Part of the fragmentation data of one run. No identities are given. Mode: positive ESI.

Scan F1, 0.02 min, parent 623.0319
MZ I(rel)
540.0061 100
623.0321 96
477.9880 35
558.0188 33
475.9937 23
393.9717 21
455.9872 20
413.9761 14
415.9710 13
541.0076 13

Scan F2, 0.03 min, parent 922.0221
MZ I(rel)
922.0162 100
301.1404 6
623.0072 6
680.0055 5

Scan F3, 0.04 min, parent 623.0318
MZ I(rel)
623.0330 100
540.0060 96
477.9884 41
558.0159 34
393.9708 26
475.9922 23
455.9869 18
415.9742 16
541.0119 14
413.9755 12

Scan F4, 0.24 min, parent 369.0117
MZ I(rel)
191.0774 100
199.9934 61
200.0426 50
219.0861 23
197.1050 22
235.0630 13
165.9920 13
179.0894 12
164.0318 11
214.0067 9

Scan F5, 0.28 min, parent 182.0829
MZ I(rel)
136.0762 100
119.0513 99
123.0463 80
95.0528 54
107.0536 28
120.0580 20
137.0812 17
147.0487 16
118.0713 15
124.0507 13

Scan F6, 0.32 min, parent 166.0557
MZ I(rel)
120.0835 100
103.0558 66
95.0542 15
104.0600 15
123.0485 11
121.0891 10
120.0461 6
118.0244 5
119.0561 5
149.0613 5

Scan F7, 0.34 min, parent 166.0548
MZ I(rel)
120.0830 100
103.0563 83
95.0568 23
123.0519 7
136.0551 7
121.0785 7
104.0594 7
119.0488 6
120.0144 5
125.0538 5

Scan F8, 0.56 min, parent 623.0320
MZ I(rel)
540.0060 100
623.0313 98
477.9884 43
558.0167 36
475.9950 27
393.9708 26
455.9865 19
415.9741 15
413.9744 14
541.0081 13

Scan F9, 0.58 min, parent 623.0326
MZ I(rel)
540.0059 100
623.0326 81
477.9887 37
558.0152 32
475.9922 26
393.9700 22
455.9897 20
413.9756 17
415.9695 13
331.9518 11

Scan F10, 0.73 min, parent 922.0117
MZ I(rel)
922.0165 100
225.1059 14
305.0554 10
569.2399 8
427.2162 5
483.1443 5
602.0413 5
301.1007 5
571.2427 5
317.0935 5

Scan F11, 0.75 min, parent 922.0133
MZ I(rel)
922.0141 100
305.0510 12
147.1169 8
175.1256 8
622.0342 7
225.1069 6
486.1613 6
826.0237 6
280.1347 5
761.8218 5

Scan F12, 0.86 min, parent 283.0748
MZ I(rel)
203.1150 100
188.0934 89
187.0872 76
202.1042 17
204.1207 14
189.1012 12
204.1495 9
107.0964 8
172.0559 7
201.0885 7

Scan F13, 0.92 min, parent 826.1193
MZ I(rel)
622.0260 100
188.0725 46
623.0399 14
205.0997 13
189.0780 13
146.0635 8
305.0560 7
621.8655 5

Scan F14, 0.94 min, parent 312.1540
MZ I(rel)
110.0741 100
156.0777 80
266.1475 21
111.0773 14
312.1539 13
120.0854 11
95.0676 8
157.0763 7
248.1416 7
116.0696 6

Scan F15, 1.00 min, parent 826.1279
MZ I(rel)
622.0245 100
188.0718 42
623.0363 18
205.0958 16
189.0762 12
305.0570 6
622.9534 5
206.0999 5
306.0534 5
249.0588 5

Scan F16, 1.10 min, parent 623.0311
MZ I(rel)
540.0062 100
623.0322 88
477.9896 37
558.0159 31
393.9699 26
475.9944 23
455.9896 20
413.9745 16
541.0068 13
415.9742 12

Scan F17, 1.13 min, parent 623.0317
MZ I(rel)
540.0059 100
623.0331 84
477.9888 36
558.0167 30
475.9938 26
393.9688 22
455.9867 19
413.9760 15
415.9728 14
331.9545 13

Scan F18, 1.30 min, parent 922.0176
MZ I(rel)
922.0042 100
757.1384 5
569.0659 5
789.9935 5
321.9298 5
644.0006 5

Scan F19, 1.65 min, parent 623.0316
MZ I(rel)
540.0046 100
623.0318 93
477.9865 38
558.0158 34
475.9951 24
393.9677 20
455.9861 19
415.9714 14
541.0104 13
413.9747 13

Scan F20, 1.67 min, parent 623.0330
MZ I(rel)
540.0049 100
623.0322 91
477.9893 40
558.0176 36
475.9929 25
393.9723 21
455.9863 19
413.9778 16
331.9531 14
415.9732 13

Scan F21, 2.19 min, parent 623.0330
MZ I(rel)
540.0068 100
623.0325 88
477.9885 36
558.0162 31
393.9689 25
475.9927 24
455.9875 19
415.9729 18
413.9764 16
331.9533 13

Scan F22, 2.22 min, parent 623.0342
MZ I(rel)
540.0064 100
623.0319 88
477.9863 40
558.0187 32
475.9908 25
393.9677 22
455.9879 21
413.9776 17
331.9534 15
415.9745 12

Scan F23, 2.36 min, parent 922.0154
MZ I(rel)
922.0261 100
484.4887 5
189.0854 5
541.2108 5

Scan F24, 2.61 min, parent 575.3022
MZ I(rel)
301.0710 100
169.1352 13
171.0776 10
157.1340 10
173.0979 9
301.0087 8
339.1948 7
197.1275 6
268.1300 6
229.1319 6

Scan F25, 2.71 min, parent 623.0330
MZ I(rel)
540.0054 100
623.0315 89
477.9893 39
558.0135 35
475.9939 25
393.9700 23
455.9862 22
413.9776 17
331.9531 15
415.9702 13

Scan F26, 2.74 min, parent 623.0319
MZ I(rel)
540.0066 100
623.0336 91
477.9919 38
558.0153 32
455.9864 24
475.9913 23
393.9707 18
415.9734 15
413.9733 13
331.9518 13

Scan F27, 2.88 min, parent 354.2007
MZ I(rel)
170.0936 100
109.0786 75
354.2028 58
124.0895 55
292.2029 47
153.0694 43
336.1873 41
126.1060 36
308.1968 15
337.1892 14

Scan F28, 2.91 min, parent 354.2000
MZ I(rel)
170.0946 100
124.0892 98
109.0810 24
354.2015 19
292.2023 13
171.0977 12
125.0915 12
308.1959 12
336.1918 9
153.0693 9

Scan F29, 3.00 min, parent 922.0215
MZ I(rel)
922.0189 100
789.9952 9
204.0902 9
440.1909 8
712.3458 7
457.2542 7
546.2502 7
444.1708 7
179.0385 6
470.1726 6

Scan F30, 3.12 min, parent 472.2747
MZ I(rel)
302.1710 100
171.0795 75
143.0823 42
143.1228 36
189.1272 30
303.1714 22
243.1259 15
189.1017 14
110.0755 13
215.1394 12

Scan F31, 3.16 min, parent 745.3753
MZ I(rel)
302.1716 100
426.2001 31
303.1772 21
416.2100 19
444.2110 15
171.0738 13
745.3728 11
398.2072 11
189.1222 8
399.1716 6

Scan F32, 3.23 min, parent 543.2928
MZ I(rel)
159.0929 100
173.0937 52
170.0620 19
157.1354 18
160.0976 16
359.1753 8
130.0668 6
132.0851 6
342.1388 6
171.0644 5

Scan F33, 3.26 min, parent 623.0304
MZ I(rel)
540.0070 100
623.0330 91
477.9872 37
558.0190 32
393.9695 25
475.9942 23
455.9905 19
413.9745 15
331.9551 15
415.9732 12

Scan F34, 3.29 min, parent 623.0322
MZ I(rel)
623.0319 100
540.0062 100
477.9890 39
558.0153 35
393.9704 24
455.9873 23
475.9961 23
413.9744 18
415.9723 14
541.0098 13

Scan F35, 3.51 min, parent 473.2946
MZ I(rel)
201.1244 100
229.1183 58
229.1575 23
183.1139 22
183.1492 12
184.1205 12
217.1340 12
245.1783 11
245.1303 11
417.2230 9

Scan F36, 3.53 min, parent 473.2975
MZ I(rel)
201.1261 100
229.1217 63
183.1130 36
120.0863 23
245.1921 22
183.1535 16
129.0974 12
217.1310 10
170.0561 10
136.0782 10

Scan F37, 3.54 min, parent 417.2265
MZ I(rel)
417.2246 100
399.2065 11
177.0895 3
147.1267 3
173.0987 3
229.1544 3
189.0928 3
175.0780 3
170.0672 2
255.0986 2

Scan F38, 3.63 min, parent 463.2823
MZ I(rel)
403.2478 100
425.2277 97
443.2285 43
404.2524 26
403.1958 15
159.0984 14
191.1065 12
367.2361 11
231.1405 11
120.0829 10

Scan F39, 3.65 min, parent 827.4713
MZ I(rel)
425.2278 100
443.2389 55
426.2296 27
444.2420 13
466.2597 9

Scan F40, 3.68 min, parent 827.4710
MZ I(rel)
425.2249 100
426.2314 26
443.2391 24
444.2398 11
466.2456 5
425.1425 5

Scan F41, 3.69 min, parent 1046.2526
MZ I(rel)
644.0070 100
645.0115 15
425.2189 12
443.2460 8
644.9440 6
426.2202 4
846.3307 4
646.0256 4

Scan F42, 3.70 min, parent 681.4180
MZ I(rel)
358.1971 100
227.1055 56
211.1457 56
622.0306 47
359.2124 17
183.1517 17
199.1058 16
681.4101 13
243.1305 12
212.1502 12

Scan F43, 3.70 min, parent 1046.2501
MZ I(rel)
644.0137 100
645.0139 20
425.2300 16
643.8904 11
646.0073 8
643.8491 7
466.2579 6
444.2140 6
426.2489 4
443.2465 4

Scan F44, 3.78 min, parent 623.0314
MZ I(rel)
540.0048 100
623.0331 87
477.9878 38
558.0164 32
393.9707 23
475.9903 23
455.9886 21
331.9562 16
413.9767 14
415.9721 13

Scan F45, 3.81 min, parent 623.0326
MZ I(rel)
540.0059 100
623.0328 88
477.9893 36
558.0171 34
393.9727 24
455.9878 21
475.9899 18
413.9767 16
331.9547 16
415.9726 16

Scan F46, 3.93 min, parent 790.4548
MZ I(rel)
302.1493 100
227.1789 38
326.2376 28
199.1826 22
303.1585 19
205.1006 17
465.2106 16
261.1247 10
199.1611 9
228.1749 9

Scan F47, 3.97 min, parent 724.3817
MZ I(rel)
326.1712 100
724.3843 62
170.0930 47
280.1668 20
327.1761 17
124.0859 12
308.1546 11
312.1487 11
326.1220 10
326.0922 9

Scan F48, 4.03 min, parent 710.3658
MZ I(rel)
326.1720 100
312.1505 66
327.1740 48
710.3754 44
156.0802 27
692.3929 16
266.1541 15
308.1654 12
313.1530 11
110.0712 11

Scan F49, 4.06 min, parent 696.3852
MZ I(rel)
312.1526 100
156.0788 31
110.0740 20
696.3821 19
266.1534 19
313.1537 14
294.1525 11
267.1412 7
678.3874 7
679.3787 5

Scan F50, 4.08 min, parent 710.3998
MZ I(rel)
326.1705 100
170.0943 30
327.1724 19
710.4044 19
280.1671 15
124.0896 11
308.1563 8
312.1613 4
692.3826 4

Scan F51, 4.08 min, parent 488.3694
MZ I(rel)
488.3704 100
178.0973 24
486.3313 21
281.2261 16
434.3511 14
470.3526 13
452.3743 10
470.3029 9
151.0942 9
471.3620 9

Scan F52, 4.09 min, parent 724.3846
MZ I(rel)
326.1743 100
340.1852 94
170.0932 71
706.3538 35
280.1744 27
707.4349 25
280.1480 24
721.3083 20
281.1663 20
312.1477 20

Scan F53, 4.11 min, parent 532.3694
MZ I(rel)
532.3654 100
114.0678 87
514.3626 33
515.3630 22
496.3474 12
115.0696 10
514.2569 8
114.0420 7
211.1520 6
516.3633 5

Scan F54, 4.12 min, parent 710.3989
MZ I(rel)
312.1534 100
326.1713 64
266.1507 25
708.3430 20
313.1620 18
156.0776 16
294.1452 16
710.4011 15
110.0757 14
327.1758 12

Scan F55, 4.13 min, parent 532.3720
MZ I(rel)
532.3704 100
114.0702 96
514.3665 47
515.3631 14
496.3464 8

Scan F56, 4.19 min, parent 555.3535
MZ I(rel)
137.0476 100
140.0717 29
555.3588 19
537.3073 13
159.1195 12
253.1916 12
138.0481 11
537.3418 11
143.0896 8
501.3220 8

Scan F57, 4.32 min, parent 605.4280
MZ I(rel)
605.4292 100
187.0628 12
587.4069 10
534.3598 9
159.0925 8
573.2688 8
145.1079 7
572.2668 7
175.1211 7
156.0329 7

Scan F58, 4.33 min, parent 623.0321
MZ I(rel)
540.0059 100
623.0314 97
477.9893 48
558.0148 34
393.9707 27
475.9934 24
455.9854 17
413.9766 16
331.9552 15
415.9750 14

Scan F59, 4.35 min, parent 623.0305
MZ I(rel)
540.0063 100
623.0332 86
477.9884 40
558.0164 34
475.9929 28
393.9722 23
455.9886 22
413.9751 17
415.9722 12
541.0162 12

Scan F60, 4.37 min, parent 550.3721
MZ I(rel)
130.0524 100
367.2993 12
550.3742 11
385.3068 6
349.2932 6
131.0570 5
532.3567 5

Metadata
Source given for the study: animalia
MS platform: maXis
Preparation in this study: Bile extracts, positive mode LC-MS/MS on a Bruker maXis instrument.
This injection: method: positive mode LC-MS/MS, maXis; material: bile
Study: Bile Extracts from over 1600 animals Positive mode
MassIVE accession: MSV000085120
